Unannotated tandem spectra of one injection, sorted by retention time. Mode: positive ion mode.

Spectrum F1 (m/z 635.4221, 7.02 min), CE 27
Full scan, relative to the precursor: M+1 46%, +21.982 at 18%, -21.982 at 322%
#ProductMz | abundance
90.976 | 1
158.963 | 3
217.080 | 3
226.950 | 13
264.748 | 1
339.188 | 13
341.203 | 14
357.199 | 4
406.471 | 2
406.501 | 2
463.314 | 4
617.411 | 14
635.421 | 100

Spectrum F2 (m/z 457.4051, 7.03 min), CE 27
#ProductMz | abundance
85.028 | 29
86.031 | 4
227.199 | 11
228.203 | 10
228.231 | 100
229.234 | 94
246.241 | 3
247.244 | 4
255.230 | 73
256.233 | 92
256.262 | 9
257.265 | 14
398.332 | 6
401.221 | 21
457.406 | 72

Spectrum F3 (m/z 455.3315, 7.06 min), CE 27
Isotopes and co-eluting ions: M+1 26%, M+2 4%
#ProductMz | abundance
455.256 | 1
455.271 | 1
455.331 | 100
455.406 | 1

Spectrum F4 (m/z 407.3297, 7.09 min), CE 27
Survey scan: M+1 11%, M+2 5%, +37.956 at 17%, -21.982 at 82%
#ProductMz | abundance
95.085 | 5
109.100 | 3
147.116 | 3
159.116 | 4
360.322 | 5
361.324 | 100
407.330 | 69

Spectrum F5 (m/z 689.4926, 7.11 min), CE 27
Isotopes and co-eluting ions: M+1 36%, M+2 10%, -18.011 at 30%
#ProductMz | abundance
85.030 | 1
89.059 | 2
133.085 | 1
159.084 | 1
184.072 | 1
321.237 | 1
335.217 | 2
351.212 | 2
353.228 | 4
391.242 | 3
406.457 | 1
406.483 | 1
409.253 | 2
689.491 | 100

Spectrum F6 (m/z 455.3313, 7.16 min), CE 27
#ProductMz | abundance
455.256 | 1
455.331 | 100

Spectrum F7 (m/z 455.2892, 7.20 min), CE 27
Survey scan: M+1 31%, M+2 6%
#ProductMz | abundance
173.504 | 100

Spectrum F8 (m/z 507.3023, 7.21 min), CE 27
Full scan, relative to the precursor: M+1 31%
#ProductMz | abundance
379.295 | 90
439.315 | 100

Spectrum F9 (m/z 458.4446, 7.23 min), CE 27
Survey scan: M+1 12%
#ProductMz | abundance
85.028 | 1
102.091 | 1
200.200 | 14
201.203 | 17
202.206 | 7
218.210 | 1
219.213 | 1
228.230 | 1
229.234 | 1
255.231 | 1
256.233 | 1
257.236 | 1
283.261 | 5
284.265 | 13
285.268 | 13
402.226 | 1
458.445 | 100

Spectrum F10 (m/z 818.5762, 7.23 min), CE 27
#ProductMz | abundance
86.096 | 8
146.981 | 5
184.072 | 100
185.076 | 20
186.076 | 7
635.460 | 83
759.452 | 19

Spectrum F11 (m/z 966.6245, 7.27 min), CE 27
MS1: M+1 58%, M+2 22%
#ProductMz | abundance
203.105 | 5
259.167 | 100

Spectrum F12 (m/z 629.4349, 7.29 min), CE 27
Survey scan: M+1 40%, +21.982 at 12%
#ProductMz | abundance
89.059 | 13
133.085 | 16
175.108 | 10
179.142 | 7
195.098 | 7
221.114 | 16
247.129 | 100
263.124 | 47
277.214 | 19
278.217 | 6
295.225 | 10
317.207 | 18
333.201 | 11
335.216 | 14
335.256 | 9
351.251 | 7
461.321 | 11
629.431 | 43

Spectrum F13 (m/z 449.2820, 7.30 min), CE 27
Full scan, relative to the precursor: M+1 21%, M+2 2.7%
#ProductMz | abundance
90.976 | 38
329.241 | 4
381.295 | 100

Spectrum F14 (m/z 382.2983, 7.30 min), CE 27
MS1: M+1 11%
#ProductMz | abundance
106.884 | 1
111.116 | 1
116.070 | 1
122.150 | 1
165.946 | 1
225.031 | 1
248.006 | 1
292.771 | 1
382.298 | 100

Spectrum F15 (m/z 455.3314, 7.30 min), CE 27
#ProductMz | abundance
83.875 | 1
89.059 | 1
103.912 | 1
133.085 | 1
406.941 | 1
455.331 | 100

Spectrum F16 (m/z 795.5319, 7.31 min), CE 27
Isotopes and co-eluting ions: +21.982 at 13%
#ProductMz | abundance
86.096 | 3
184.072 | 100
185.076 | 14
795.533 | 5

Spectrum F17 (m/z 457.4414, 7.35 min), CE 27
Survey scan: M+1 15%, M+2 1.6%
#ProductMz | abundance
85.028 | 1
200.200 | 21
201.203 | 15
218.210 | 1
228.231 | 1
229.234 | 1
255.230 | 1
256.233 | 1
283.261 | 12
284.265 | 20
457.441 | 100

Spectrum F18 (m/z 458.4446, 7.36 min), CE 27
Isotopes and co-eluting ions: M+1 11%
#ProductMz | abundance
85.028 | 1
127.111 | 1
140.972 | 1
200.199 | 12
201.203 | 15
202.206 | 5
218.210 | 1
219.213 | 1
219.812 | 1
228.231 | 1
229.234 | 1
256.234 | 1
283.261 | 5
284.265 | 12
285.268 | 13
295.995 | 1
406.218 | 1
458.444 | 100

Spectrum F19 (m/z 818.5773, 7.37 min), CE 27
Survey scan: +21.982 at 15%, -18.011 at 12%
#ProductMz | abundance
86.096 | 4
184.072 | 100
185.076 | 10
635.461 | 14

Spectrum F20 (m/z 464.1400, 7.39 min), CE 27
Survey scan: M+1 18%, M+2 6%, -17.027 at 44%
#ProductMz | abundance
91.057 | 15
149.044 | 8
151.040 | 4
167.054 | 10
169.051 | 4
341.015 | 4
343.013 | 23
359.026 | 18
360.027 | 16
361.023 | 100
431.084 | 25
447.115 | 4

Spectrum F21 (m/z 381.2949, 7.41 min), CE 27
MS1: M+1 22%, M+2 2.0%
#ProductMz | abundance
173.499 | 2
381.295 | 100

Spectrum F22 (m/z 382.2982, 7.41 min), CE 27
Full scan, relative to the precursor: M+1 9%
#ProductMz | abundance
108.911 | 2
116.070 | 3
129.962 | 2
139.914 | 2
146.079 | 2
206.052 | 2
226.846 | 2
240.897 | 2
311.287 | 2
382.298 | 100

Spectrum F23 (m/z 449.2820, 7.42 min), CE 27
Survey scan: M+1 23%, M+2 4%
#ProductMz | abundance
90.976 | 37
329.240 | 4
381.295 | 100

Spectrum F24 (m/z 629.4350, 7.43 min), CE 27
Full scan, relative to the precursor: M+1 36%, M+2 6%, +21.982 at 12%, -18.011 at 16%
#ProductMz | abundance
89.059 | 25
133.085 | 29
148.837 | 11
148.847 | 14
175.108 | 16
177.111 | 12
191.103 | 12
195.098 | 11
221.113 | 20
247.129 | 100
263.123 | 56
275.197 | 8
277.214 | 14
317.207 | 19
333.202 | 15
335.217 | 21
351.250 | 8
629.429 | 57

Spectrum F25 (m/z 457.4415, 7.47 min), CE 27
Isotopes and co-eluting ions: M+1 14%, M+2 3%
#ProductMz | abundance
85.028 | 1
200.200 | 20
201.203 | 14
219.214 | 1
228.231 | 2
229.234 | 2
255.230 | 2
256.233 | 2
283.261 | 11
284.265 | 17
457.441 | 100

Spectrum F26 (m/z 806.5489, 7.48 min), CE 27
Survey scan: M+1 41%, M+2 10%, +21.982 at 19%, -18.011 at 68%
#ProductMz | abundance
86.096 | 4
184.072 | 100
623.499 | 4

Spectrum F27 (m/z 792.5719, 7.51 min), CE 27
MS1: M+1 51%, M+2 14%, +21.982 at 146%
#ProductMz | abundance
86.096 | 3
184.072 | 100
185.075 | 5
792.569 | 4

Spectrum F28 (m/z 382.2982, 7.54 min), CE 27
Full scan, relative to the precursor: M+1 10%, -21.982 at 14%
#ProductMz | abundance
279.909 | 3
365.008 | 3
382.298 | 100

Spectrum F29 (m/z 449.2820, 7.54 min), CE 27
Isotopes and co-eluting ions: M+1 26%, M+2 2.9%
#ProductMz | abundance
90.976 | 39
329.241 | 3
381.295 | 100

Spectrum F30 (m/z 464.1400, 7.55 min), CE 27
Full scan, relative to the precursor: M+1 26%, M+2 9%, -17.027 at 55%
#ProductMz | abundance
91.057 | 14
149.044 | 9
151.040 | 3
167.054 | 9
169.051 | 4
341.015 | 4
342.015 | 3
343.013 | 19
344.991 | 3
359.026 | 22
360.026 | 17
361.023 | 100
431.083 | 29

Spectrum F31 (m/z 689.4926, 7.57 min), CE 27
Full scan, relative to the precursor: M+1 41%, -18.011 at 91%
#ProductMz | abundance
89.059 | 1
130.049 | 2
133.085 | 2
142.145 | 1
184.072 | 1
207.945 | 1
215.168 | 1
277.733 | 1
335.217 | 7
351.212 | 3
353.228 | 3
377.263 | 1
391.243 | 4
549.372 | 1
569.302 | 1
601.400 | 1
689.491 | 100

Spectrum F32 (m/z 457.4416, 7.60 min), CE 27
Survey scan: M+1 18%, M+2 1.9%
#ProductMz | abundance
85.028 | 1
200.200 | 20
201.203 | 14
228.230 | 3
229.234 | 2
255.230 | 2
256.233 | 2
283.261 | 13
284.265 | 18
398.333 | 1
457.441 | 100

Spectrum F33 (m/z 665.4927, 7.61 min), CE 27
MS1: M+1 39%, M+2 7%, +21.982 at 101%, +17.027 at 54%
#ProductMz | abundance
133.084 | 1
184.072 | 1
248.783 | 1
277.214 | 1
306.850 | 3
335.257 | 1
353.228 | 10
403.977 | 1
406.193 | 1
406.380 | 1
409.253 | 9
435.350 | 1
470.245 | 1
552.331 | 1
629.405 | 1
630.475 | 1
661.685 | 1
665.490 | 100

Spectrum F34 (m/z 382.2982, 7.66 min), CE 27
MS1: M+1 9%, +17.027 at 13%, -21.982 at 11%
#ProductMz | abundance
121.111 | 8
141.134 | 7
149.997 | 7
187.983 | 9
204.943 | 8
209.894 | 7
341.358 | 9
382.298 | 100

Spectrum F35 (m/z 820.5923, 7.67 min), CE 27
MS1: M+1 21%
#ProductMz | abundance
86.096 | 6
184.072 | 100
185.076 | 16
186.076 | 9
637.475 | 23
761.466 | 7
820.590 | 5

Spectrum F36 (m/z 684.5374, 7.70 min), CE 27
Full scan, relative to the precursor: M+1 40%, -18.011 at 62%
#ProductMz | abundance
81.069 | 69
95.085 | 100
107.085 | 49
121.100 | 54
133.100 | 62
139.110 | 57
161.131 | 48
164.919 | 75
184.072 | 83
241.141 | 51
277.214 | 94
295.224 | 47
337.272 | 83
339.287 | 91
355.282 | 48
406.954 | 41
537.822 | 49
546.333 | 45

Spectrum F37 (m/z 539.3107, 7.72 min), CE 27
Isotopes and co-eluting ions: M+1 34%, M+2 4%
#ProductMz | abundance
142.938 | 100

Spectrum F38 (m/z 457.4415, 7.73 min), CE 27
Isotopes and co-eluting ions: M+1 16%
#ProductMz | abundance
85.028 | 1
102.091 | 1
130.935 | 1
200.200 | 23
201.203 | 17
202.793 | 1
218.210 | 1
219.214 | 1
228.230 | 3
229.234 | 2
243.847 | 1
255.230 | 3
256.233 | 3
264.242 | 1
283.261 | 12
284.264 | 21
409.249 | 1
457.441 | 100

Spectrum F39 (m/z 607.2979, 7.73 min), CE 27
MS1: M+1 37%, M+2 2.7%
#ProductMz | abundance
142.938 | 15
164.919 | 100

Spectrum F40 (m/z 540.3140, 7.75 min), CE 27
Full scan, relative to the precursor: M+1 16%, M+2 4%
#ProductMz | abundance
89.059 | 6
133.085 | 9
142.938 | 100
327.199 | 4
340.319 | 7

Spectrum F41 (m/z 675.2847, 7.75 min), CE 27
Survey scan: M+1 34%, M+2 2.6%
#ProductMz | abundance
142.938 | 22
164.919 | 100
232.906 | 80
261.144 | 4
295.150 | 4
539.311 | 4
551.304 | 5

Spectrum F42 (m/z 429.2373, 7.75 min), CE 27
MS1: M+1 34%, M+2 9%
#ProductMz | abundance
105.935 | 42
130.973 | 37
133.960 | 44
165.090 | 45
221.967 | 38
321.313 | 58
322.915 | 38
329.265 | 38
333.063 | 54
338.340 | 63
359.026 | 100

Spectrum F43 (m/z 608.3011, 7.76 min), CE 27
#ProductMz | abundance
95.085 | 4
123.116 | 3
142.938 | 15
164.919 | 100
275.199 | 3
277.215 | 4
279.230 | 9
540.316 | 3

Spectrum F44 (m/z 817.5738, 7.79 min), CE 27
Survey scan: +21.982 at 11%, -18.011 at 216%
#ProductMz | abundance
86.096 | 4
184.072 | 100
185.076 | 13
749.498 | 5

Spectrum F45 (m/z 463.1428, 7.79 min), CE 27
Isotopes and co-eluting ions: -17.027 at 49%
#ProductMz | abundance
91.057 | 12
149.044 | 10
167.054 | 8
341.016 | 7
342.016 | 17
343.995 | 3
359.026 | 34
360.026 | 100
430.086 | 24

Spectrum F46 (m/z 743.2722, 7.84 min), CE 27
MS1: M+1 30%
#ProductMz | abundance
142.938 | 8
164.919 | 89
232.906 | 100
300.893 | 11
325.772 | 3
539.306 | 3

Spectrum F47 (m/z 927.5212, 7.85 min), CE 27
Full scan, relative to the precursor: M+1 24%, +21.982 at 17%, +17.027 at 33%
#ProductMz | abundance
81.069 | 8
125.892 | 6
171.952 | 6
184.216 | 6
268.893 | 6
285.077 | 6
337.271 | 86
338.275 | 100
339.278 | 42
407.835 | 9
407.868 | 9
637.291 | 7
639.989 | 8
682.052 | 7
710.293 | 7

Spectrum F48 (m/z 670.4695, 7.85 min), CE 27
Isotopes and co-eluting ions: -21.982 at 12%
#ProductMz | abundance
92.109 | 2
95.085 | 2
135.116 | 3
147.089 | 2
154.969 | 2
175.163 | 2
184.072 | 3
226.889 | 3
244.900 | 3
293.246 | 3
317.207 | 4
318.210 | 3
319.223 | 2
373.232 | 2
374.234 | 3
376.252 | 2
410.375 | 3
670.469 | 100

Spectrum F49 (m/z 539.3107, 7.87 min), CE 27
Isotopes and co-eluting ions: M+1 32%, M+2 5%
#ProductMz | abundance
142.938 | 100

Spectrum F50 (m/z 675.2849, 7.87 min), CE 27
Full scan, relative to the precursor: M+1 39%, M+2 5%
#ProductMz | abundance
142.938 | 21
164.919 | 100
232.906 | 73
539.312 | 4
551.304 | 4

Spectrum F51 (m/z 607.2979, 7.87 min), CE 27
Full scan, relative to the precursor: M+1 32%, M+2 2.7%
#ProductMz | abundance
142.938 | 16
164.919 | 100

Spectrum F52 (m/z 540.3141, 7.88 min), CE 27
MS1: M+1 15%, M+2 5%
#ProductMz | abundance
89.059 | 12
133.085 | 15
142.938 | 100
143.937 | 3
177.111 | 4
327.199 | 10
339.287 | 3
340.319 | 13
479.284 | 3

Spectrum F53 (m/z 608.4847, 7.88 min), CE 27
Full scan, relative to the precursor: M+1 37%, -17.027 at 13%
#ProductMz | abundance
81.069 | 4
95.085 | 5
142.938 | 15
147.116 | 3
151.111 | 4
161.132 | 3
164.919 | 100
189.111 | 3
195.137 | 4
275.199 | 9
277.214 | 11
279.230 | 11
293.209 | 17
295.225 | 3

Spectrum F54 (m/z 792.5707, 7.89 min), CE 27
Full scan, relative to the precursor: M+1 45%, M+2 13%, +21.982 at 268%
#ProductMz | abundance
184.072 | 100
792.570 | 5

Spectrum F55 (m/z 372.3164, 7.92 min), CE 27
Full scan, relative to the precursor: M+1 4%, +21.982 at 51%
#ProductMz | abundance
101.059 | 38
102.062 | 11
111.043 | 69
112.047 | 24
116.070 | 5
129.054 | 100
130.057 | 43
147.064 | 55
148.068 | 17
148.813 | 3
148.821 | 4
148.832 | 5
148.843 | 11
148.853 | 7
148.864 | 4
264.191 | 4
302.855 | 3

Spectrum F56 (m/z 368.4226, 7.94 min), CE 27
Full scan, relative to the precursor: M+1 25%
#ProductMz | abundance
173.502 | 2
368.422 | 100

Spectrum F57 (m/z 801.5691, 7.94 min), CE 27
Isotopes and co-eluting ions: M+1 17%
#ProductMz | abundance
86.096 | 3
164.919 | 14
184.072 | 100
185.076 | 32
186.076 | 18
222.878 | 8
232.906 | 16
290.865 | 7
300.893 | 3
306.850 | 7
409.722 | 3
783.559 | 6

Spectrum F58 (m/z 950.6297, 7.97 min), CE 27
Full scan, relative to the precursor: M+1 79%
#ProductMz | abundance
203.105 | 4
259.167 | 100

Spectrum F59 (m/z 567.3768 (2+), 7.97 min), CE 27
#ProductMz | abundance
78.946 | 1
158.963 | 1
173.502 | 3
226.950 | 6
237.146 | 1
326.645 | 1
350.274 | 1
567.376 | 100
633.668 | 1
672.894 | 1
1049.495 | 1

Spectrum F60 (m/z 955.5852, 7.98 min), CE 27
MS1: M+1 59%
#ProductMz | abundance
84.100 | 5
239.918 | 4
320.731 | 4
335.873 | 4
382.725 | 4
410.460 | 5
438.012 | 3
743.980 | 4
781.151 | 4
955.585 | 100

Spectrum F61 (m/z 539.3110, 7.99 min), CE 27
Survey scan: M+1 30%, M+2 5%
#ProductMz | abundance
142.938 | 100

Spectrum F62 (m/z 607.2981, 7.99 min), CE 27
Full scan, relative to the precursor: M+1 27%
#ProductMz | abundance
142.938 | 14
164.919 | 100

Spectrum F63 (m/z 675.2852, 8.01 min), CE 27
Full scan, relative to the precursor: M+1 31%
#ProductMz | abundance
142.938 | 19
164.919 | 100
232.906 | 68
539.313 | 4

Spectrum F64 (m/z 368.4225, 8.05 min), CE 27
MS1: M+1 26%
#ProductMz | abundance
173.504 | 2
368.422 | 100

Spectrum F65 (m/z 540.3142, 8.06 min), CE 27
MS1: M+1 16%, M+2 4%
#ProductMz | abundance
89.059 | 18
133.085 | 23
142.938 | 100
177.111 | 6
327.199 | 13
340.319 | 7
505.387 | 3

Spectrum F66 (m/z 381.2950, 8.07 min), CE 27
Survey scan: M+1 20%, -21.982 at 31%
#ProductMz | abundance
81.069 | 12
84.054 | 9
95.085 | 11
123.116 | 8
129.017 | 8
131.085 | 9
153.983 | 9
167.896 | 8
381.295 | 100

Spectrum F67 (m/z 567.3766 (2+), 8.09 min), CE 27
#ProductMz | abundance
96.406 | 1
103.394 | 1
116.658 | 1
124.875 | 1
139.460 | 1
158.963 | 2
173.495 | 2
173.504 | 4
213.676 | 1
216.918 | 1
226.950 | 15
274.135 | 1
275.593 | 1
362.924 | 1
567.377 | 100
755.102 | 1
945.874 | 1
1102.954 | 1

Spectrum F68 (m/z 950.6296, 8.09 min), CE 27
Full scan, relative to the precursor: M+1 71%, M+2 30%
#ProductMz | abundance
83.959 | 3
118.043 | 3
143.938 | 4
171.832 | 3
259.168 | 100
337.283 | 4
350.971 | 3
362.762 | 4
410.092 | 4
410.125 | 6
536.268 | 4
542.518 | 4
634.928 | 4

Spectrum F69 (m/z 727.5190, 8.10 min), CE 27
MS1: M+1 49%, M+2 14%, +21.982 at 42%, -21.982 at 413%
#ProductMz | abundance
101.076 | 2
147.112 | 2
187.207 | 2
208.889 | 2
429.270 | 4
430.253 | 2
447.279 | 5
449.763 | 2
455.432 | 2
580.465 | 2
659.680 | 2
709.512 | 4
710.490 | 6
727.519 | 100

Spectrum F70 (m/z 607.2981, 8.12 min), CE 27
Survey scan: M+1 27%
#ProductMz | abundance
142.938 | 15
164.919 | 100
539.312 | 3

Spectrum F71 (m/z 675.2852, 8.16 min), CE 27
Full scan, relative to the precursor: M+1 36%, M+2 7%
#ProductMz | abundance
142.938 | 18
143.917 | 3
164.919 | 100
184.072 | 6
232.906 | 78
408.713 | 3
408.748 | 4
438.777 | 3

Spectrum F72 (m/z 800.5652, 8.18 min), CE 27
#ProductMz | abundance
184.072 | 100
185.075 | 13
186.076 | 5
782.559 | 3

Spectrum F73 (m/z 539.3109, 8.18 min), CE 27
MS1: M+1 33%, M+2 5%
#ProductMz | abundance
142.938 | 100

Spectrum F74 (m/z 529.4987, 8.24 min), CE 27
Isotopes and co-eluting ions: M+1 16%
#ProductMz | abundance
103.129 | 1
196.033 | 1
217.760 | 1
255.230 | 5
256.234 | 4
267.778 | 1
272.256 | 4
273.259 | 4
274.270 | 1
276.123 | 1
283.261 | 4
284.264 | 4
300.287 | 3
301.291 | 5
433.259 | 1
467.462 | 2
503.537 | 1
529.498 | 100

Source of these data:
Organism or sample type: Helicoverpa armigera
MS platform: Thermo Fusion Tribrid Orbitrap
Study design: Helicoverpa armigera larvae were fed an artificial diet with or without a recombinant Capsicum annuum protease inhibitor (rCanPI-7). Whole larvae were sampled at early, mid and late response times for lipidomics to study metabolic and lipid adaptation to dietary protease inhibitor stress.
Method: positive mode
Material: whole larvae
Treatment: artificial diet (control)
Time: early response (0.5-6 h)
Medium: artificial diet
Data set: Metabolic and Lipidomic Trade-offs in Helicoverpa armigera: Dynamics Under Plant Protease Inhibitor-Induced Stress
